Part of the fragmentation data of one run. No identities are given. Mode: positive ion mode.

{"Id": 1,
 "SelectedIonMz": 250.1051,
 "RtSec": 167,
 "peak_list": [[99.9838,4],[109.0978,5],[122.0945,5],[135.1156,5],[142.9962,5],[143.0291,4],[151.0681,5],[152.9847,5],[156.0724,4],[159.0076,5],[162.9732,8],[171.0611,5],[171.0974,4],[172.0749,15],[173.0405,9],[178.9994,5],[179.0660,5],[181.0181,5],[183.0455,4],[190.0477,4],[192.0808,5],[194.0193,5],[199.0695,4],[200.0198,4],[203.0288,5],[204.9305,5],[205.1585,6],[208.0995,5],[210.0882,4],[220.1114,5],[222.9760,5],[224.9478,6],[230.1309,6],[234.9502,6],[248.1954,6],[250.1050,100]]}

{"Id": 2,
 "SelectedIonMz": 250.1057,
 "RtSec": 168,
 "peak_list": [[95.0504,3],[98.0571,3],[105.0694,10],[118.0685,4],[128.0459,4],[129.0275,5],[138.1284,4],[140.1455,4],[146.1021,5],[148.1129,4],[156.0698,4],[158.0578,3],[162.9749,4],[169.0211,3],[170.0213,3],[180.0580,4],[180.9847,3],[182.8086,4],[184.9758,3],[186.9680,4],[188.9162,4],[198.1158,4],[200.0451,4],[201.1247,3],[204.0140,4],[205.2154,4],[207.0978,3],[217.0423,3],[219.0024,3],[226.9535,4],[227.0061,3],[228.1320,3],[230.0660,3],[231.1404,3],[248.1867,3],[250.1055,100]]}

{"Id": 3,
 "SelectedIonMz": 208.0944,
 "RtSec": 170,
 "peak_list": [[69.0843,6],[91.0573,7],[95.0505,5],[105.0716,5],[109.0646,6],[111.0398,5],[131.0840,5],[145.0241,6],[145.0505,5],[148.9718,6],[149.0374,5],[153.0456,5],[157.0700,6],[158.9852,5],[161.0597,6],[161.0967,7],[162.9394,5],[162.9749,6],[163.1141,5],[164.9781,6],[166.1151,16],[166.9600,6],[166.9987,5],[171.0352,6],[174.9486,5],[175.0513,6],[178.0710,6],[178.0787,5],[178.9250,5],[179.1114,5],[185.0031,6],[186.9247,5],[186.9595,6],[193.0900,6],[206.1462,6],[208.0945,100]]}

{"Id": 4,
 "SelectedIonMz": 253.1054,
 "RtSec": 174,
 "peak_list": [[98.9769,6],[105.0674,13],[111.0439,8],[122.1033,5],[134.0999,8],[144.1003,16],[147.0299,7],[149.0970,7],[159.0779,7],[161.1001,5],[162.0412,5],[164.0769,8],[168.1426,5],[170.0837,6],[171.9473,5],[172.9640,7],[173.1002,6],[177.0556,7],[183.0294,6],[191.0341,5],[193.0817,47],[194.0886,6],[194.9130,6],[197.1255,7],[198.9320,6],[207.1389,5],[215.0882,8],[216.9545,6],[227.0590,6],[233.0800,6],[234.9308,5],[239.1041,7],[250.9923,5],[251.1131,6],[251.1714,9],[253.1038,100]]}

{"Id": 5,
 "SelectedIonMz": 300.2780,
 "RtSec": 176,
 "peak_list": [[109.0958,8],[132.0772,10],[140.1456,10],[142.0840,7],[143.0892,9],[144.1029,8],[147.0638,8],[162.9826,8],[171.9840,8],[189.0779,8],[193.0643,9],[197.0922,8],[198.1330,8],[204.1480,9],[209.1203,7],[219.0982,27],[220.1008,25],[222.1095,11],[225.0764,9],[235.0592,8],[237.1069,14],[238.1133,10],[238.9997,9],[253.0970,8],[255.0798,8],[259.0837,9],[263.0917,9],[267.9987,10],[271.2013,9],[281.0899,12],[282.9851,9],[283.1941,9],[296.0700,7],[298.1301,8],[298.1457,11],[300.2762,100]]}

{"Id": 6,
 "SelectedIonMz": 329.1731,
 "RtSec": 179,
 "peak_list": [[105.0706,5],[107.0503,5],[122.0924,5],[135.0466,5],[153.0883,5],[159.1157,6],[163.0764,5],[165.0472,5],[172.0952,15],[190.1314,5],[191.1057,5],[193.0670,6],[193.8753,5],[209.1145,5],[238.0275,5],[239.0858,9],[248.1282,7],[248.2191,6],[248.9251,5],[251.1234,11],[253.1040,14],[267.1157,7],[271.1727,16],[275.2067,7],[276.9608,5],[280.9798,5],[289.1453,5],[293.2275,5],[304.1228,5],[305.1138,5],[308.2227,5],[311.1930,5],[311.2456,5],[327.1222,8],[327.1581,6],[329.1718,100]]}

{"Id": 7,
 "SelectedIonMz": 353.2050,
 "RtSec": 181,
 "peak_list": [[103.9707,3],[105.0694,3],[119.0828,4],[122.0373,3],[132.9453,3],[139.0811,3],[151.0594,3],[163.0078,3],[165.1033,3],[167.1427,3],[178.1218,3],[181.1280,3],[197.1158,3],[201.1276,3],[203.1451,3],[212.0516,3],[217.1096,3],[225.1598,3],[233.0675,3],[243.1092,3],[245.0277,3],[251.1184,3],[257.1324,3],[261.1098,4],[267.1670,23],[273.1777,3],[279.1058,3],[283.1053,3],[293.1420,3],[294.1121,3],[307.1629,5],[309.1765,4],[323.1157,4],[331.1249,3],[351.2138,45],[353.2048,100]]}

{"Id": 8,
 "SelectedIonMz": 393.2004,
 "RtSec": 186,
 "peak_list": [[109.1021,12],[115.0775,10],[135.0860,11],[145.1081,11],[177.0873,19],[177.1697,12],[179.1088,11],[185.0411,10],[193.0560,11],[197.1313,13],[209.0340,12],[219.1147,10],[219.1854,10],[223.0536,15],[231.1393,10],[274.1526,10],[276.1301,10],[283.1477,23],[291.1930,14],[293.0668,10],[305.1591,9],[307.1895,13],[309.1285,13],[315.1607,12],[319.1691,10],[329.1716,11],[335.0300,10],[345.1305,10],[353.2082,10],[363.3456,10],[365.1955,10],[369.2268,10],[378.2300,22],[390.1986,10],[391.2073,16],[393.2007,100]]}

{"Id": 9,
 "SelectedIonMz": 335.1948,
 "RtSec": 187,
 "peak_list": [[109.1003,1],[112.0719,1],[143.0987,1],[145.1008,1],[147.1169,1],[149.0642,1],[151.0781,1],[151.1123,1],[155.0820,1],[157.0687,1],[163.0715,1],[177.1590,1],[181.7984,1],[189.1232,1],[197.0865,1],[210.0826,1],[213.0819,1],[225.1540,1],[246.1539,1],[255.1609,1],[266.1479,1],[269.1892,1],[273.1885,1],[277.1860,1],[299.1945,1],[307.1719,1],[313.1468,1],[315.1882,1],[317.1804,1],[317.2108,1],[318.1445,1],[318.2061,1],[333.1248,1],[333.1616,1],[333.2020,3],[335.1944,100]]}

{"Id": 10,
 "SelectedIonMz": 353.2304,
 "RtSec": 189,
 "peak_list": [[109.0998,5],[109.1144,7],[128.1112,6],[137.0894,5],[149.0931,5],[151.1048,6],[159.1355,6],[160.1364,5],[162.9722,7],[166.0859,30],[168.0031,5],[171.0375,6],[179.0739,6],[189.0940,5],[192.1496,5],[194.0805,12],[195.1408,6],[209.0828,6],[231.1341,9],[236.0821,6],[250.9953,6],[256.2058,6],[275.1383,7],[277.1624,5],[281.1696,5],[291.0854,8],[297.1904,5],[309.1824,5],[311.1082,6],[312.2080,7],[313.1195,5],[319.2312,5],[333.1996,6],[335.1870,6],[351.2107,49],[353.2280,100]]}

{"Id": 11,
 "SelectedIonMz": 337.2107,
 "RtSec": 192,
 "peak_list": [[110.1106,1],[149.0949,1],[215.1380,1],[257.9766,1],[261.1082,1],[335.1946,27],[337.2112,100]]}

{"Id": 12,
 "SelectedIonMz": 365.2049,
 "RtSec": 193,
 "peak_list": [[105.0736,2],[132.0863,2],[141.0703,2],[149.0998,2],[154.0823,2],[157.1036,2],[164.1076,2],[173.1317,2],[189.0587,2],[189.1271,2],[192.8845,2],[207.1333,3],[210.9142,2],[212.0778,2],[225.1271,4],[228.8392,2],[235.1384,2],[236.1313,2],[251.1217,2],[258.1180,2],[263.1239,2],[267.0806,2],[271.2110,2],[289.1405,12],[289.1802,2],[295.1288,2],[299.1118,3],[300.0247,2],[302.0759,2],[302.1417,2],[303.1007,3],[319.1712,2],[325.1727,2],[345.1414,2],[363.2126,4],[365.2040,100]]}

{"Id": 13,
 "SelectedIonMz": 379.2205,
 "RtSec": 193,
 "peak_list": [[96.0525,9],[108.9960,7],[115.1244,9],[117.0716,8],[133.1015,7],[149.0593,9],[150.9509,7],[151.0732,8],[153.0544,10],[157.0163,8],[181.0504,8],[193.0172,7],[199.1399,10],[206.0891,8],[221.0841,8],[226.0448,7],[239.0642,8],[243.0070,7],[246.2007,8],[272.0770,11],[283.1591,7],[289.9342,8],[290.1884,7],[301.1461,7],[303.1977,8],[311.1823,7],[318.2438,8],[338.1335,10],[345.2026,7],[348.1838,8],[359.0823,7],[372.2617,8],[376.1812,8],[377.2007,12],[377.2284,17],[379.2192,100]]}

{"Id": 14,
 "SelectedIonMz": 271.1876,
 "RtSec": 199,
 "peak_list": [[119.0826,5],[124.9900,4],[125.0612,3],[133.0966,4],[135.0370,4],[135.0809,5],[138.0230,5],[143.0055,5],[166.0788,4],[167.0838,3],[176.9837,5],[179.0334,3],[181.0955,5],[183.1130,5],[195.0349,4],[195.1572,4],[202.0202,5],[207.1213,5],[209.1341,4],[211.0322,4],[213.1336,4],[216.1374,11],[226.0861,3],[227.1078,3],[229.0796,4],[229.1489,5],[235.1287,4],[241.1144,3],[246.0564,4],[251.1180,4],[252.0896,3],[252.2055,3],[269.1428,5],[271.1868,100]]}

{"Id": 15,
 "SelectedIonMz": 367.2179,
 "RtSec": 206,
 "peak_list": [[95.0873,6],[121.0981,6],[142.0861,7],[151.0853,6],[164.1070,10],[176.1377,6],[192.0997,31],[193.1022,6],[194.9352,6],[205.0929,6],[206.1196,7],[208.1139,6],[209.0550,7],[218.1051,7],[238.1471,15],[254.1838,6],[256.1422,6],[265.0286,6],[277.1533,28],[289.0704,6],[291.1886,7],[292.9341,6],[294.1003,6],[305.1483,7],[305.1823,57],[306.1862,10],[307.0913,8],[307.1297,6],[347.1535,9],[349.6743,7],[350.2828,7],[364.8870,6],[365.1454,8],[365.2014,32],[365.3397,6],[367.2173,100]]}

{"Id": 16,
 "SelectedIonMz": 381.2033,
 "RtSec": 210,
 "peak_list": [[105.0736,12],[122.0660,14],[123.0553,10],[136.0778,10],[177.1160,11],[182.1259,11],[198.0545,10],[207.1082,13],[221.1088,12],[238.1420,13],[240.0069,11],[241.1274,11],[253.0842,12],[285.1218,11],[292.1175,16],[292.1685,9],[298.1901,11],[299.2104,10],[301.1464,11],[301.2187,15],[303.2117,10],[305.1381,33],[306.1437,14],[318.1622,9],[323.2162,10],[333.1727,9],[342.2008,11],[345.1193,10],[352.1734,10],[359.1336,11],[364.2365,16],[366.2116,10],[366.2608,21],[379.2021,23],[379.2432,83],[381.2022,100]]}

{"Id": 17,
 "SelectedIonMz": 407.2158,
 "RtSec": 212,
 "peak_list": [[123.1149,1],[124.0818,2],[131.0839,1],[137.0848,2],[139.0094,2],[160.0811,2],[166.0810,1],[173.1316,2],[174.0992,2],[191.0643,2],[193.0281,2],[205.1158,2],[224.0681,2],[229.0710,1],[231.1603,2],[235.1449,2],[267.1727,2],[295.1662,2],[298.1314,2],[305.1340,2],[306.0321,2],[313.1514,2],[313.6975,1],[315.1869,2],[317.6687,2],[328.1149,2],[331.2054,2],[335.2289,2],[335.9738,2],[345.1226,2],[347.1911,2],[349.1690,2],[351.2505,2],[405.2277,2],[405.2754,2],[407.2155,100]]}

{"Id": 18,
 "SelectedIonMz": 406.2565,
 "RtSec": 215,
 "peak_list": [[105.0695,4],[134.0949,4],[151.0266,4],[155.1067,4],[158.1054,4],[165.8151,5],[166.0833,6],[176.0771,6],[203.0317,4],[209.1287,4],[219.0055,4],[233.1162,4],[244.1313,4],[250.1008,4],[260.1363,4],[271.0962,4],[273.1451,4],[276.1551,4],[304.1340,5],[327.1171,5],[328.2391,4],[329.1541,4],[331.0960,4],[331.1860,6],[332.1978,6],[343.1733,4],[350.8366,4],[365.1190,4],[369.6664,4],[373.1991,5],[390.3595,4],[401.1445,4],[401.1964,4],[403.2018,6],[404.2357,8],[406.2555,100]]}

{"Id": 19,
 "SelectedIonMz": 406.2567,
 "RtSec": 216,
 "peak_list": [[106.0285,7],[153.0242,7],[163.1147,7],[165.1239,8],[184.0866,7],[189.0258,7],[204.0740,7],[207.1018,13],[211.0559,7],[223.1159,7],[243.0722,7],[245.7294,7],[246.0914,8],[247.1095,7],[248.1721,9],[265.1391,7],[269.1925,8],[271.7718,8],[275.1354,7],[283.7254,7],[294.8690,7],[311.0981,7],[329.1270,7],[331.1816,12],[343.1551,8],[345.0010,7],[359.1691,9],[361.2391,8],[363.1557,7],[371.1837,10],[377.1739,7],[381.1782,9],[387.0009,7],[392.2771,8],[404.2451,11],[406.2551,100]]}

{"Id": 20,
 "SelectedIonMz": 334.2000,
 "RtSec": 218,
 "peak_list": [[93.0835,3],[105.0736,4],[107.0845,2],[120.1037,3],[131.0888,3],[135.0442,3],[147.1138,3],[149.0835,3],[166.0814,5],[175.0170,2],[181.9513,2],[188.1544,3],[191.1359,3],[191.1772,3],[193.0918,3],[210.1633,3],[222.1064,9],[245.1773,2],[252.1319,3],[253.9175,3],[254.1459,3],[257.1850,3],[261.0809,3],[263.0818,2],[273.1844,4],[274.1919,2],[276.1960,3],[279.1610,3],[287.1475,3],[294.2848,3],[297.1803,5],[315.1962,5],[327.1711,3],[331.1881,6],[332.1931,7],[334.2001,100]]}

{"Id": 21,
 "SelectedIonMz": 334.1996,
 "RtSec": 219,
 "peak_list": [[107.0494,3],[125.0948,2],[147.1215,3],[149.1014,3],[156.0872,2],[166.0836,3],[172.1169,3],[189.1351,3],[193.0529,3],[194.1135,2],[199.1453,3],[203.0288,2],[204.0957,2],[205.1499,3],[218.0992,2],[222.1095,2],[231.1783,2],[233.1556,4],[238.2184,3],[239.1378,3],[255.0667,3],[255.1175,3],[257.1242,2],[269.0759,3],[271.2009,3],[273.1107,3],[273.1644,3],[281.1044,2],[285.0710,3],[290.1339,3],[299.1996,2],[315.1913,4],[320.2064,3],[328.0967,3],[332.1876,14],[334.2010,100]]}

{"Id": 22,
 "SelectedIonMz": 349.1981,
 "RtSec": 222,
 "peak_list": [[106.0757,12],[110.1043,14],[147.1169,13],[162.9166,11],[175.1120,10],[179.9666,11],[185.1170,11],[187.1181,12],[189.0956,16],[192.1031,10],[195.0995,14],[203.1426,14],[204.1423,12],[207.0977,31],[217.0867,14],[219.1001,10],[223.1368,11],[238.1114,12],[239.1352,11],[257.1566,12],[261.1508,19],[261.1938,12],[262.0920,10],[262.1524,73],[272.0641,12],[284.9136,10],[301.1407,45],[303.1589,19],[305.1769,13],[310.1057,10],[320.8983,12],[329.1926,12],[331.1781,18],[332.1945,11],[347.1844,79],[349.1971,100]]}

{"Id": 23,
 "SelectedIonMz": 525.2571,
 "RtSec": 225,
 "peak_list": [[110.9725,4],[134.0991,8],[170.1510,4],[201.1274,5],[203.1478,4],[207.0470,4],[209.1083,4],[226.0953,5],[230.1494,5],[250.1106,5],[251.1434,4],[277.1524,5],[281.1328,4],[285.8577,5],[289.1920,4],[292.1680,4],[293.9806,4],[310.9151,4],[317.1861,4],[323.9316,5],[327.1923,5],[380.0817,6],[393.2546,5],[410.2148,4],[432.9304,5],[437.2104,4],[452.9048,5],[464.8636,4],[471.3659,5],[476.3309,4],[478.7143,4],[501.7599,4],[522.3681,5],[522.8049,5],[523.2693,4],[525.2563,100]]}

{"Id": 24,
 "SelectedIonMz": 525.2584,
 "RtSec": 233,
 "peak_list": [[97.0658,1],[134.0945,6],[135.0977,2],[160.0736,1],[179.0924,1],[194.0894,1],[197.1113,1],[227.0389,1],[230.1539,2],[231.1569,2],[258.1425,2],[258.1750,1],[259.1556,1],[280.1254,2],[294.9983,1],[305.2488,1],[317.3030,1],[336.3310,1],[351.2985,1],[356.1497,1],[356.9727,1],[380.8464,1],[387.2207,2],[396.1845,1],[403.1436,1],[404.0272,1],[409.2084,8],[410.2124,3],[411.2159,1],[425.8409,1],[441.1686,1],[450.1304,1],[455.9765,1],[491.2538,2],[505.7220,1],[525.2567,100]]}

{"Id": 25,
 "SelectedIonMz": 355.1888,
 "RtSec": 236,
 "peak_list": [[54.9521,3],[104.0457,2],[134.1090,3],[147.0805,3],[157.0934,3],[186.0547,2],[188.0200,3],[219.1438,3],[220.9359,3],[237.0707,4],[238.0741,3],[249.1101,3],[252.8971,3],[257.1018,3],[265.1355,4],[266.1736,3],[273.1808,3],[273.9182,3],[276.1447,3],[277.1372,3],[277.1739,3],[279.1641,4],[283.1621,3],[289.1719,3],[291.2027,3],[293.2100,5],[295.1665,11],[296.1736,3],[313.1838,5],[318.2044,5],[336.2145,3],[339.1977,5],[346.0883,3],[350.7245,3],[353.2224,4],[355.1878,100]]}

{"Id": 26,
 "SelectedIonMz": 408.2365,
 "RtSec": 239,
 "peak_list": [[125.0745,7],[139.0654,7],[147.1333,5],[152.0676,6],[165.1234,5],[166.0899,7],[171.9469,6],[177.0870,6],[185.1353,7],[217.1622,7],[220.0962,6],[222.1120,6],[226.9518,6],[231.0751,6],[275.1512,5],[292.1106,16],[302.1028,6],[306.1295,53],[307.1334,7],[308.1288,7],[312.1056,6],[330.2448,6],[333.2003,8],[357.8755,6],[362.1200,7],[362.2072,5],[362.6808,7],[365.1563,6],[368.1823,6],[372.2530,7],[379.8718,6],[390.2248,6],[405.1678,6],[405.2259,6],[406.2567,100],[408.2324,58]]}

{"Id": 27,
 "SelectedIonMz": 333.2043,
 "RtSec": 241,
 "peak_list": [[72.9158,2],[100.0766,2],[131.0882,2],[135.9799,2],[136.0727,2],[138.0697,2],[141.0628,2],[144.0857,2],[148.0667,2],[149.0345,2],[149.0970,5],[159.0789,2],[161.1249,2],[169.0984,3],[181.1062,2],[205.0954,2],[213.1655,2],[234.0464,2],[235.1469,3],[247.2316,2],[249.1631,2],[252.1028,2],[253.1560,2],[255.1770,3],[257.1844,2],[265.0799,2],[270.0839,2],[283.0143,2],[283.9358,2],[291.1683,2],[294.9160,2],[297.1910,2],[307.2617,2],[316.8881,2],[331.1861,8],[333.2028,100]]}

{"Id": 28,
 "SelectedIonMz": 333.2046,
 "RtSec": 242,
 "peak_list": [[98.9729,2],[105.0307,2],[129.0683,2],[133.1038,3],[137.0569,2],[149.1346,2],[150.0962,2],[170.9414,3],[177.1324,2],[179.1406,3],[185.1330,2],[197.0473,2],[197.1395,3],[197.9424,3],[201.0966,2],[219.1735,2],[223.0415,3],[230.1024,2],[244.1749,3],[255.1736,3],[255.1972,3],[257.1244,2],[265.1519,2],[274.2545,2],[275.1914,2],[287.1382,3],[289.1078,2],[297.1852,3],[302.8581,3],[303.1526,2],[315.1834,2],[317.2149,2],[321.3259,2],[331.0164,2],[331.1872,7],[333.2042,100]]}

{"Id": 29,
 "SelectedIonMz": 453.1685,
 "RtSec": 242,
 "peak_list": [[105.0695,9],[147.1120,8],[174.0967,8],[188.1102,8],[203.1083,11],[214.1639,11],[227.1113,12],[227.1562,13],[248.1061,9],[253.1347,10],[278.1145,10],[278.1577,9],[282.0950,8],[292.1615,10],[309.2542,8],[312.1907,9],[331.2156,11],[333.1962,9],[335.1646,8],[352.7031,12],[374.1918,9],[378.2375,8],[395.0372,9],[397.2357,11],[398.8518,9],[412.8770,9],[413.2815,8],[415.1935,8],[419.1406,9],[420.2741,11],[429.9874,9],[430.1690,9],[435.2697,9],[436.2932,10],[451.2657,15],[453.1681,100]]}

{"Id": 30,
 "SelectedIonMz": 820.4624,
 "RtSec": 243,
 "peak_list": [[151.0731,7],[166.0833,6],[216.9897,5],[235.0956,5],[261.0809,5],[310.2420,5],[317.1227,5],[319.1853,5],[360.8721,4],[367.1032,5],[391.1346,7],[393.2354,6],[403.1162,4],[406.2602,33],[407.2571,8],[408.1830,8],[408.3077,5],[436.2485,5],[436.9073,5],[437.1940,100],[437.2485,5],[438.1973,32],[438.2395,8],[439.1964,12],[497.1391,5],[518.6227,5],[613.2787,5],[662.0149,6],[702.4076,5],[730.3412,5],[756.7812,6],[759.7517,5],[761.8049,5],[764.7081,5],[782.5831,5],[787.3116,5]]}

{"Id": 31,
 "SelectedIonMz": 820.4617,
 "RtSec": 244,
 "peak_list": [[166.0794,3],[217.0691,3],[246.1478,3],[314.1424,3],[319.1466,3],[341.0607,3],[352.2850,3],[355.1952,4],[403.1807,3],[403.2526,3],[405.1653,3],[406.2542,24],[407.1903,3],[407.2576,9],[408.2089,6],[422.2600,3],[437.1935,100],[437.7527,3],[438.1960,28],[439.1988,16],[440.2010,3],[453.1711,4],[514.0105,3],[615.1983,3],[620.3876,3],[644.7797,3],[645.2549,3],[646.8332,3],[683.0376,3],[687.3367,3],[710.6508,3],[718.2635,4],[718.4395,3],[736.4003,3],[785.0303,3],[820.4737,3]]}

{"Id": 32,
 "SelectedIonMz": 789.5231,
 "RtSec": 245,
 "peak_list": [[166.0818,6],[207.1333,5],[222.1096,6],[284.1044,4],[293.1184,8],[305.0304,6],[348.1987,4],[377.1547,6],[379.2347,6],[393.2869,5],[398.1925,5],[402.2458,6],[404.2332,8],[405.2692,5],[406.2562,100],[407.2583,44],[408.1927,6],[408.2571,15],[411.0029,4],[437.1935,25],[439.2028,6],[440.2127,5],[443.0946,5],[453.1702,9],[479.2074,5],[499.3163,5],[517.3230,5],[559.2432,5],[603.3290,5],[607.1237,5],[619.7330,5],[628.2744,5],[636.8893,5],[691.9713,5],[694.2034,5],[703.1889,5]]}

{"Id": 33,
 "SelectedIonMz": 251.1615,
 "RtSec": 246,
 "peak_list": [[107.0855,10],[109.0604,9],[110.0624,6],[119.0844,6],[121.1069,6],[131.9878,6],[137.0615,7],[144.0573,7],[149.1345,6],[154.0286,7],[155.1290,6],[164.0667,6],[169.0500,6],[171.0637,7],[180.0928,6],[181.1172,6],[189.0907,6],[193.1181,6],[198.0932,7],[208.1771,6],[209.1891,6],[211.1136,6],[211.1917,6],[214.1114,7],[217.1010,7],[217.1978,7],[221.1192,12],[221.2461,8],[225.9878,6],[229.7462,7],[230.1272,27],[235.1691,25],[249.1071,7],[249.1416,14],[249.1780,8],[251.1635,100]]}

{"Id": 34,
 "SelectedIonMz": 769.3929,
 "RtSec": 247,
 "peak_list": [[126.0226,6],[149.0956,6],[167.0938,6],[180.8923,6],[225.1508,5],[243.0906,6],[255.1812,7],[292.1580,7],[297.1425,6],[318.2152,6],[339.1882,5],[355.1839,34],[356.1904,14],[357.2063,6],[386.2582,8],[390.2953,7],[391.2339,6],[402.0259,6],[406.2542,10],[407.2603,8],[423.2309,6],[437.1915,100],[438.1060,6],[438.1928,24],[439.1997,12],[440.1993,8],[453.1824,8],[533.3199,8],[566.3817,5],[590.2399,7],[613.9539,6],[652.7782,6],[668.7657,7],[688.7493,6],[727.5359,6],[749.4402,5]]}

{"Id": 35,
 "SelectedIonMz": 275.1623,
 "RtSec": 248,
 "peak_list": [[103.0493,2],[105.0714,2],[109.0977,3],[113.0558,3],[117.0699,3],[127.0187,2],[131.0861,3],[133.1014,3],[139.9872,2],[149.1296,3],[157.1233,3],[160.0457,3],[170.0862,3],[175.0801,3],[178.0579,3],[182.0961,3],[183.0643,3],[188.0227,3],[195.1213,2],[197.0233,4],[197.0807,3],[198.9263,4],[213.9220,3],[215.0457,3],[216.9359,3],[224.1216,3],[227.7804,3],[231.1329,4],[241.1240,3],[254.9586,3],[255.1111,3],[256.0912,3],[262.1301,3],[266.1021,3],[273.1424,9],[275.1611,100]]}

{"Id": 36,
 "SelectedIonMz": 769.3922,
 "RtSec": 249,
 "peak_list": [[135.0880,4],[150.1009,4],[166.0838,4],[222.1149,9],[261.1579,5],[266.1313,4],[295.1626,4],[297.1481,5],[355.1865,23],[355.2791,4],[356.1862,6],[357.9852,4],[386.2708,4],[390.2300,4],[405.2419,4],[406.2504,10],[407.2537,6],[429.1332,4],[430.2017,4],[437.1940,100],[438.1982,40],[439.2522,4],[440.1821,4],[442.1674,5],[453.2227,4],[454.1814,4],[523.1146,4],[523.3012,4],[542.2737,5],[574.2762,6],[687.3967,4],[709.3499,5],[715.3951,4],[758.8297,5],[766.3264,5],[767.5004,4]]}

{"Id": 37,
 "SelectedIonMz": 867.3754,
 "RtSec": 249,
 "peak_list": [[222.1089,5],[239.0855,8],[251.1719,6],[294.1343,6],[301.1423,6],[312.1025,6],[321.1794,5],[352.8859,6],[398.4064,6],[403.2078,5],[407.2556,6],[437.1951,18],[450.2151,5],[451.2462,5],[453.1660,100],[453.2542,5],[453.7695,5],[454.0663,6],[454.1251,5],[454.1704,44],[455.1650,34],[455.2461,5],[456.1742,6],[456.2126,5],[457.1873,9],[479.0934,7],[485.1547,7],[485.2073,5],[541.3193,6],[557.7936,5],[636.2757,5],[767.3625,5],[784.0251,5],[786.4177,5],[803.5555,5],[803.8038,6]]}

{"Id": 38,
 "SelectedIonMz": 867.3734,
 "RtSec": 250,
 "peak_list": [[251.1310,3],[298.1726,3],[305.1414,2],[307.0879,2],[327.1530,2],[330.9510,2],[356.1952,2],[373.1836,2],[406.2528,4],[419.1608,3],[433.2041,2],[435.9009,3],[437.1929,7],[437.3482,2],[449.2446,2],[453.1662,100],[453.3670,3],[453.5069,2],[454.1696,26],[454.2728,3],[455.1664,17],[456.1721,9],[456.2274,2],[457.0359,3],[457.1763,3],[459.2255,2],[486.2383,3],[497.4665,3],[615.8194,2],[631.0405,2],[639.3522,2],[641.2811,2],[823.2467,2]]}

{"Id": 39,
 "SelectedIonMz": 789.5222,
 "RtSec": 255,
 "peak_list": [[149.0956,2],[164.0719,3],[166.0835,8],[176.0665,3],[195.1020,3],[217.0688,3],[217.1157,3],[222.1136,9],[241.1210,2],[305.7606,3],[359.2141,2],[375.0237,3],[395.1439,3],[402.2335,2],[404.2421,17],[404.3820,2],[405.2427,8],[406.2557,100],[407.0698,3],[407.1809,5],[407.2585,35],[408.1708,3],[408.2644,6],[414.0748,3],[422.9917,3],[437.1318,2],[480.7680,3],[498.8267,3],[526.8497,3],[577.4384,3],[582.6488,4],[596.0323,2],[709.2443,3],[716.3487,3],[726.1462,3],[739.0372,3]]}

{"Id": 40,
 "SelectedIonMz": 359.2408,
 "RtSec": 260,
 "peak_list": [[125.0817,9],[130.0698,9],[142.0484,8],[158.0231,8],[164.1077,8],[169.0939,7],[180.9836,7],[185.0060,7],[191.0646,7],[194.0473,8],[199.0334,6],[205.0933,8],[211.1370,7],[213.1111,7],[215.0213,7],[223.1279,10],[231.0971,8],[238.7845,10],[241.1523,8],[255.0958,7],[260.1238,7],[260.9590,10],[271.0211,7],[271.1096,9],[279.1034,14],[279.1281,7],[288.9254,8],[292.9074,9],[298.1559,8],[301.1049,8],[322.2081,9],[325.2376,7],[341.1636,7],[341.2114,10],[357.2034,29],[359.2392,100]]}

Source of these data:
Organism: Cyanobacteria
Acquired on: maXis
Preparation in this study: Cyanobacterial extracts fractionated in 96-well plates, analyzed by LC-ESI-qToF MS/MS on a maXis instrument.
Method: LC-ESI-qToF MS/MS, maXis
Data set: Cyanobacteria
MassIVE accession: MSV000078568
